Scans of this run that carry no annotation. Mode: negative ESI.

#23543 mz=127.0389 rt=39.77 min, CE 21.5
mass|INTENSITY
53.0923|34
69.5589|35
71.1726|30
71.1782|97
71.1820|62
71.1852|41
83.0489|100
98.5864|29
107.6220|28
127.0384|39

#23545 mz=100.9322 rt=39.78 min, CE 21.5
mass|INTENSITY
99.9243|30
100.8955|1
100.9019|1
100.9246|28
100.9322|100
100.9654|1

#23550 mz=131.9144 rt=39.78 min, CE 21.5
mass|INTENSITY
99.9243|7
100.9323|6
115.9194|100

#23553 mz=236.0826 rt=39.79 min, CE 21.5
mass|INTENSITY
75.0823|13
79.8811|12
91.9298|23
103.9187|43
145.9297|27
174.0088|30
176.0245|100
178.0405|94
208.0585|14
236.0828|38

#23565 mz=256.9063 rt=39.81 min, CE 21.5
mass|INTENSITY
88.1053|2
99.9248|3
126.8692|2
190.7778|2
198.8638|100
210.9496|9
218.8011|2
235.8445|3

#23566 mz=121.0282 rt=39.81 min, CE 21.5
mass|INTENSITY
70.0882|25
70.0924|8
94.0282|7
95.9981|3
121.0282|100

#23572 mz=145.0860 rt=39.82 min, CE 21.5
mass|INTENSITY
71.0383|4
99.9244|8
100.9322|80
101.0593|3
101.9323|9
115.9194|100
116.9193|10
116.9274|5

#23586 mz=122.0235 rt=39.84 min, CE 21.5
mass|INTENSITY
61.0379|7
75.9167|8
94.0284|40
122.0237|100

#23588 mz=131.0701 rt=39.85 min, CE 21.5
mass|INTENSITY
85.0643|5
87.0437|22
98.9375|5
99.9244|42
113.9249|100
131.0700|13

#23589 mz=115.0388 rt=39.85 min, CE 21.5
mass|INTENSITY
68.9942|3
97.9298|12
99.9243|100

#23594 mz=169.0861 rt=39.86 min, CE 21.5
mass|INTENSITY
69.0329|5
71.0487|10
90.9067|5
125.0591|6
125.0960|100
141.0914|6
169.0861|37

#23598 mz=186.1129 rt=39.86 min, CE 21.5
mass|INTENSITY
99.9239|3
125.0959|83
142.8971|11
158.8923|22
186.1127|100

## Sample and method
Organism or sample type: Solanum lycopersicum
Acquired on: Thermo Q Exactive Plus Orbitrap
This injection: treatment: hypoxia (48 h waterlogging); material: roots; method: C30 reversed phase, negative mode; extract: isopropanol/chloroform/methanol lipid extraction; strain: Moneymaker; chromatography: Reversed phase; Thermo Accucore C30 (150 x 2.1mm,2.6um)
Dataset: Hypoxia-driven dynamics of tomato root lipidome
